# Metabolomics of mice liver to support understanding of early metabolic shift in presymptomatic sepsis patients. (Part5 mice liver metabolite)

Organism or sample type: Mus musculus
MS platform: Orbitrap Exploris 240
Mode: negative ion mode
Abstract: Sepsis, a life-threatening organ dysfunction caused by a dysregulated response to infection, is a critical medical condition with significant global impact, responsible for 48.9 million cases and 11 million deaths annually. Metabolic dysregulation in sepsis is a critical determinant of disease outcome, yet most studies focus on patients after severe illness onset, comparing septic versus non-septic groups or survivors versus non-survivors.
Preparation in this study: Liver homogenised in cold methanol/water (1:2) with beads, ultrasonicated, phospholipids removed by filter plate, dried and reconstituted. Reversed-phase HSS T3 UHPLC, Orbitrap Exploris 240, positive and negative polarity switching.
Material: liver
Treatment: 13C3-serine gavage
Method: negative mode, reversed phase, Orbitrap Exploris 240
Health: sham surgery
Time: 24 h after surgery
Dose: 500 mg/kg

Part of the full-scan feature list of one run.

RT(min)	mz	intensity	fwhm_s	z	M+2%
13.77	201.867	4.6e4	3	-	-
13.78	619.767	4.7e4	47	-	-
13.78	657.717	4.5e4	15	-	-
13.85	224.909	4.5e4	20	-	-
13.86	132.868	3.0e5	116	-	-
13.87	355.849	4.6e4	15	-	-
13.89	754.740	5.0e4	18	-	-
13.97	203.074	4.5e4	16	-	-
13.99	349.867	5.4e4	27	-	-
14.00	219.951	1.6e5	36	-	-
14.00	147.935	5.3e4	27	-	-
14.02	611.717	4.5e4	18	-	-
14.05	365.884	4.8e4	40	-	-
14.05	489.826	4.5e4	32	-	-
14.07	102.934	7.3e4	12	-	-
14.07	325.907	4.7e4	7	-	-
14.08	178.961	4.8e4	24	-	-
14.10	223.902	1.4e5	30	-	-
14.14	527.808	4.5e4	9	-	-
14.18	200.859	1.4e5	8	-	-
14.18	312.837	7.5e4	5	-	-
14.25	288.937	4.7e4	15	-	-
14.28	121.904	1.1e5	5	-	-
14.28	462.878	5.4e4	4	-	-
14.28	165.844	5.2e4	10	-	-
14.28	165.894	4.7e4	16	-	-
14.29	285.853	4.7e4	76	-	-
14.32	223.902	1.3e5	18	-	-
14.33	274.960	4.5e4	4	-	-
14.35	183.856	2.5e5	3	-	-
14.35	201.867	2.2e5	4	-	-
14.35	350.858	2.0e5	3	-	-
14.35	134.895	2.0e5	3	1	-
14.35	212.911	1.9e5	3	-	-
14.35	241.914	1.9e5	3	-	-
14.35	199.851	1.5e5	3	-	-
14.35	235.827	1.3e5	5	-	-
14.35	262.858	1.3e5	3	-	-
14.35	259.872	9.9e4	5	-	-
14.35	142.929	6.9e4	11	-	-
14.35	225.799	6.2e4	5	-	-
14.35	342.825	6.0e4	5	-	-
14.35	176.949	5.7e4	34	-	-
14.35	482.811	5.3e4	34	-	-
14.35	290.937	5.0e4	7	-	-
14.35	251.914	4.9e4	38	-	-
14.35	550.799	4.7e4	70	-	-
14.35	162.934	4.7e4	23	-	-
14.35	177.952	4.6e4	16	-	-
14.35	306.925	4.5e4	7	-	-
14.36	519.778	5.0e4	30	-	-
14.37	312.172	5.1e4	36	-	-
14.37	308.864	4.7e4	5	-	-
14.37	372.901	4.5e4	28	-	-
14.39	466.161	7.9e4	14	-	-
14.39	465.166	7.2e4	12	-	-
14.39	444.106	6.0e4	18	-	-
14.40	474.193	3.3e5	12	-	-
14.40	440.155	7.1e4	11	-	-
14.40	473.191	6.5e4	13	-	-
14.40	446.103	5.8e4	16	-	-
14.40	712.458	5.5e4	8	-	-
14.40	503.155	5.3e4	15	-	-
14.41	454.135	1.6e5	14	1	64
14.41	463.890	5.0e4	30	-	-
14.41	553.876	4.8e4	36	-	-
14.41	365.884	4.8e4	41	-	-
14.42	450.184	1.3e5	14	-	-
14.42	487.170	7.6e4	12	-	-
14.42	445.239	5.9e4	12	-	-
14.42	156.895	4.7e4	21	-	-
14.42	171.947	4.5e4	33	-	-
14.43	475.196	9.5e4	10	-	-
14.43	470.198	9.0e4	12	-	-
14.43	575.126	7.8e4	11	-	-
14.44	402.163	8.9e4	12	-	-
14.44	633.167	7.7e4	13	-	-
14.45	200.859	3.3e5	3	-	-
14.45	338.874	3.0e5	3	-	-
14.45	383.190	2.7e5	3	-	-
14.45	464.164	2.2e5	14	-	-
14.45	460.213	2.0e5	10	1	-
14.45	425.170	2.0e5	12	1	-
14.45	183.856	1.8e5	3	-	-
14.45	498.785	1.6e5	3	-	-
14.45	406.862	1.3e5	3	-	-
14.45	199.851	7.3e4	7	-	-
14.45	561.866	6.6e4	6	-	-
14.45	591.120	6.3e4	5	-	-
14.45	418.846	4.7e4	9	-	-
14.46	266.896	4.7e4	10	-	-
14.47	393.894	5.4e4	27	-	-
14.51	305.870	5.2e4	49	-	-
14.52	251.938	4.8e4	6	-	-
14.59	219.951	1.4e5	15	-	-
14.60	241.914	1.1e5	3	-	-
14.60	235.827	4.9e4	5	-	-
14.62	556.720	4.7e4	7	-	-
14.64	754.740	5.0e4	45	-	-
14.66	384.874	4.7e4	4	-	-
